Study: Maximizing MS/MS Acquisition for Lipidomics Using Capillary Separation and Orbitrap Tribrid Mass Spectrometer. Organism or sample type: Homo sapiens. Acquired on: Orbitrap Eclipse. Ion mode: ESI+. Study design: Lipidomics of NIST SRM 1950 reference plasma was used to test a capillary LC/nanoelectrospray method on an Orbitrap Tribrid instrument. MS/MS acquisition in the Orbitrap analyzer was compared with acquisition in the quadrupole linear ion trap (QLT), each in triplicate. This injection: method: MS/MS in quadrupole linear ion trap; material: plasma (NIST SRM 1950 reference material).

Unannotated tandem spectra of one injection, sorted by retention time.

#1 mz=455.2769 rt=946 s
70.9520 <423>
84.9740 <542>
89.0201 <869>
102.1110 <285>
121.0370 <1000>
132.9910 <834>
165.0771 <711>
177.0901 <189>
207.2390 <243>
209.2140 <383>
230.9800 <374>
261.2420 <316>
305.2500 <364>
315.0300 <267>

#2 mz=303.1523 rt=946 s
56.9940 <139>
68.9381 <645>
83.0070 <130>
99.0041 <230>
111.0680 <1000>
113.0530 <161>
139.1170 <186>
140.1350 <156>
165.0210 <302>
165.9770 <279>
204.9371 <144>
206.0161 <467>
215.1071 <193>
276.1151 <398>

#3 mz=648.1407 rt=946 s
66.9770 <56>
68.9691 <42>
71.0370 <63>
83.0601 <154>
109.0790 <979>
127.0360 <464>
144.0851 <216>
170.0851 <1000>
184.1021 <571>
201.0750 <90>

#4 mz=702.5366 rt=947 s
87.0920 <95>
89.0551 <1000>
90.0240 <160>
90.9701 <86>
133.1680 <761>
134.0500 <317>
135.0330 <109>
177.1690 <370>
178.0751 <104>
184.0771 <365>
222.1370 <101>
503.2291 <47>
504.3930 <102>
505.3070 <99>

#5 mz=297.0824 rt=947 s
54.9180 <216>
56.9760 <246>
68.9730 <179>
81.0910 <161>
83.0991 <198>
95.0810 <206>
97.1180 <128>
98.9650 <164>
134.1380 <135>
226.0660 <181>
228.0090 <256>
238.2130 <133>
282.0340 <829>
284.0430 <1000>

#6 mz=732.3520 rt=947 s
68.9480 <71>
89.0230 <63>
119.0110 <598>
124.1651 <155>
133.0321 <136>
136.0141 <826>
183.9841 <1000>
210.1260 <91>
218.0730 <166>
235.9560 <67>
236.2810 <95>
515.2371 <118>
613.2480 <65>
714.5861 <74>

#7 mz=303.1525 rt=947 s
57.0101 <271>
69.1020 <166>
81.0680 <250>
95.0201 <310>
109.1151 <348>
111.1200 <248>
121.0001 <188>
135.0910 <221>
137.0721 <186>
164.0571 <1000>
207.0990 <241>
217.1800 <189>
259.0730 <185>
287.1990 <409>

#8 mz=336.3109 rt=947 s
57.0140 <986>
69.0581 <628>
71.0691 <734>
81.0311 <882>
85.0301 <556>
89.0830 <936>
95.0970 <1000>
97.0851 <761>
109.1131 <672>
123.1450 <460>
151.0551 <815>
280.1530 <523>
301.2501 <500>
319.2950 <851>

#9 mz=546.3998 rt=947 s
89.0451 <60>
104.0971 <735>
105.1401 <182>
119.0471 <512>
133.0690 <104>
184.1190 <1000>
185.0450 <266>
529.3990 <231>

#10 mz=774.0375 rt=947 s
148.9891 <689>
184.0680 <577>
221.1611 <383>
222.1561 <610>
238.9800 <866>
382.9360 <464>
424.7971 <509>
425.1181 <535>
466.8650 <578>
508.9341 <1000>
512.9841 <739>
540.8750 <564>
576.9020 <486>
713.9951 <542>

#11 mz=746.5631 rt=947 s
87.0050 <147>
88.9810 <838>
90.0600 <102>
133.1550 <918>
134.1181 <211>
134.9291 <83>
177.1150 <250>
179.0240 <69>
184.1151 <1000>
184.7990 <91>
201.0960 <65>
551.3590 <72>
551.9170 <69>
730.5441 <72>

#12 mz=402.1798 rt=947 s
98.9741 <1000>
100.0220 <473>
121.0361 <220>
149.0291 <349>
171.1410 <255>
221.0880 <349>
222.1290 <343>
225.0600 <684>
226.0381 <580>
238.9640 <315>
240.0860 <474>
296.1390 <580>
300.0110 <248>
385.2570 <235>

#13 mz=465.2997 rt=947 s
56.9530 <406>
71.0261 <487>
85.0360 <346>
89.0570 <1000>
102.1340 <246>
133.0170 <707>
177.0420 <250>
223.1360 <427>
225.0770 <545>
282.9260 <155>
299.1060 <339>
301.0110 <702>
357.1240 <289>
405.1901 <498>

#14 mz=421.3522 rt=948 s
56.9610 <619>
68.9420 <75>
71.0551 <540>
85.0920 <375>
89.0711 <1000>
133.0610 <630>
151.1140 <63>
171.1390 <97>
172.0771 <55>
177.0271 <114>
195.0690 <75>
239.1831 <233>
340.3220 <95>
403.3750 <126>

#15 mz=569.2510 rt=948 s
86.9360 <59>
104.0370 <744>
105.0021 <129>
147.0651 <58>
165.0120 <54>
184.1040 <399>
185.0631 <111>
435.2050 <253>
466.2491 <52>
509.2700 <177>
510.2501 <1000>
510.7391 <76>
516.4971 <89>
551.1660 <98>

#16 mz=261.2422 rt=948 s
57.0140 <1000>
71.0660 <375>
85.0680 <233>
89.1191 <239>
93.1111 <225>
94.9950 <477>
107.0891 <283>
109.0560 <263>
135.0840 <264>
148.9380 <660>
163.0980 <228>
205.1270 <536>
219.1380 <307>
243.1591 <374>

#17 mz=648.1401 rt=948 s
66.9900 <65>
85.9640 <74>
89.0180 <56>
109.1400 <310>
110.0690 <303>
127.1060 <92>
128.1140 <80>
170.0571 <310>
171.0990 <270>
184.0550 <1000>
185.1310 <135>
346.3220 <505>
492.2630 <102>
551.4780 <58>

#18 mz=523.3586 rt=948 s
104.1011 <74>
184.0410 <1000>
185.0630 <421>
186.0211 <283>
506.4110 <54>

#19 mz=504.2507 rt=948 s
88.0881 <54>
142.0921 <110>
251.0201 <124>
289.2830 <61>
332.3491 <94>
363.3000 <1000>
445.2170 <44>

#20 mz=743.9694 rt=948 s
104.1010 <154>
266.0710 <272>
412.9370 <263>
427.6671 <229>
441.8080 <125>
454.7171 <326>
469.8390 <240>
496.7541 <746>
512.0570 <338>
538.8641 <748>
539.3201 <167>
578.9460 <190>
620.9791 <1000>
670.2640 <155>

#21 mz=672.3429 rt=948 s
89.0500 <255>
103.0530 <125>
133.1010 <360>
151.0530 <370>
183.8420 <133>
184.1510 <249>
196.9281 <107>
313.0410 <126>
363.1830 <329>
489.3210 <167>
543.1810 <629>
599.2540 <1000>
613.3380 <269>
655.3801 <779>

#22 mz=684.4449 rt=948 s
184.0220 <1000>
185.0440 <175>
222.1330 <54>
355.1000 <78>
356.0370 <72>
359.0260 <98>
429.1421 <43>
429.9030 <46>
537.3090 <65>
570.6400 <214>
651.5290 <124>

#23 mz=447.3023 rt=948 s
56.9460 <136>
71.0711 <227>
73.0200 <212>
85.1021 <163>
91.0461 <215>
99.0160 <149>
148.9580 <1000>
164.9250 <411>
167.0220 <223>
335.1450 <196>
342.9740 <170>
358.9670 <187>
361.0560 <722>
391.2740 <240>

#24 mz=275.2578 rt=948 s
57.0261 <379>
70.9591 <198>
89.0930 <189>
95.0561 <295>
105.0420 <1000>
107.0681 <212>
109.1370 <330>
123.0480 <316>
133.0720 <197>
135.1240 <220>
148.9960 <206>
196.9810 <632>
201.1110 <357>
257.2050 <789>

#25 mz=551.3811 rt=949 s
86.0480 <133>
146.9711 <553>
147.9450 <52>
346.3441 <92>
347.3600 <367>
369.3951 <45>
492.3840 <155>
493.3711 <1000>

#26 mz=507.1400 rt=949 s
86.1200 <51>
122.9911 <390>
123.9920 <109>
184.0461 <1000>
412.1230 <97>
490.2600 <110>

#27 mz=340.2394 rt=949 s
56.9450 <101>
68.9700 <122>
83.0591 <87>
97.1251 <89>
121.0530 <158>
149.0590 <365>
161.0750 <254>
164.1051 <770>
177.0690 <1000>
228.1521 <96>
269.2680 <130>
283.0370 <73>
284.1761 <519>
325.3030 <76>

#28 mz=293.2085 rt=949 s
56.9781 <134>
69.0410 <65>
81.0070 <119>
95.0891 <163>
101.0510 <375>
109.1070 <130>
123.0011 <1000>
135.0671 <76>
145.0320 <65>
148.9750 <203>
197.0630 <105>
237.0850 <79>
257.2360 <152>
275.2360 <109>

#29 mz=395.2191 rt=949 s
56.9810 <92>
71.0711 <65>
89.0070 <77>
133.0800 <60>
186.1070 <118>
195.0320 <77>
196.1100 <41>
335.3280 <127>
339.1291 <41>
362.2231 <1000>
377.3000 <61>
378.2770 <53>

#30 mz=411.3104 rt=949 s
56.9310 <60>
85.0370 <120>
89.0150 <153>
97.0691 <62>
109.1480 <64>
110.9540 <82>
121.0390 <271>
123.0690 <69>
133.0771 <1000>
165.0730 <189>
261.1850 <60>
271.1121 <128>
327.1510 <91>
393.3550 <91>
